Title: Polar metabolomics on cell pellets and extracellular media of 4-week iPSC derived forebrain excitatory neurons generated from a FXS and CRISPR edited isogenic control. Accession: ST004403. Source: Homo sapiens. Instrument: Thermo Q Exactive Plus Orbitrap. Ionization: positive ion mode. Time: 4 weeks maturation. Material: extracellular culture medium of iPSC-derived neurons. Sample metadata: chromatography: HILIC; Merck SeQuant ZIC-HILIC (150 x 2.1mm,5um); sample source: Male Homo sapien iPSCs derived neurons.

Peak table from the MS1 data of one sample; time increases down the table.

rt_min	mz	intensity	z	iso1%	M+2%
8.27	129.139	1.8e5	-	-	-
8.27	586.214	1.3e5	-	-	-
8.27	155.043	1.1e5	-	-	-
8.27	160.097	8.7e4	-	-	-
8.27	191.093	7.8e4	-	-	-
8.27	186.197	7.0e4	-	-	-
8.27	511.162	6.9e4	-	-	-
8.27	141.077	5.8e4	-	-	-
8.27	326.280	5.0e4	-	-	-
8.30	177.025	4.1e5	-	-	-
8.30	87.056	1.9e5	-	-	-
8.30	360.150	1.9e5	-	-	-
8.30	345.076	1.4e5	-	-	-
8.30	388.181	1.2e5	-	-	-
8.30	116.035	8.7e4	-	-	-
8.30	186.124	6.6e4	-	-	-
8.30	192.999	6.3e4	-	-	-
8.30	97.085	6.3e4	-	-	-
8.32	519.141	1.1e5	-	-	-
8.32	237.164	5.4e4	-	-	-
8.32	211.108	4.2e4	-	-	-
8.34	387.087	2.1e5	-	-	-
8.34	108.056	7.7e4	-	-	-
8.34	193.109	6.7e4	-	-	-
8.37	251.989	7.4e4	-	-	-
8.37	177.114	7.0e4	-	-	-
8.37	708.511	6.6e4	-	-	-
8.37	234.185	5.8e4	-	-	-
8.37	205.109	5.1e4	-	-	-
8.37	137.984	5.0e4	-	-	-
8.37	148.133	4.5e4	-	-	-
8.39	144.928	1.7e5	-	-	-
8.39	182.165	1.6e5	-	-	-
8.39	218.039	8.9e4	-	-	-
8.39	240.033	6.8e4	-	-	-
8.39	120.045	6.8e4	-	-	-
8.39	219.073	6.5e4	-	-	-
8.39	280.169	6.3e4	-	-	-
8.39	137.107	6.3e4	-	-	-
8.39	187.108	5.9e4	-	-	-
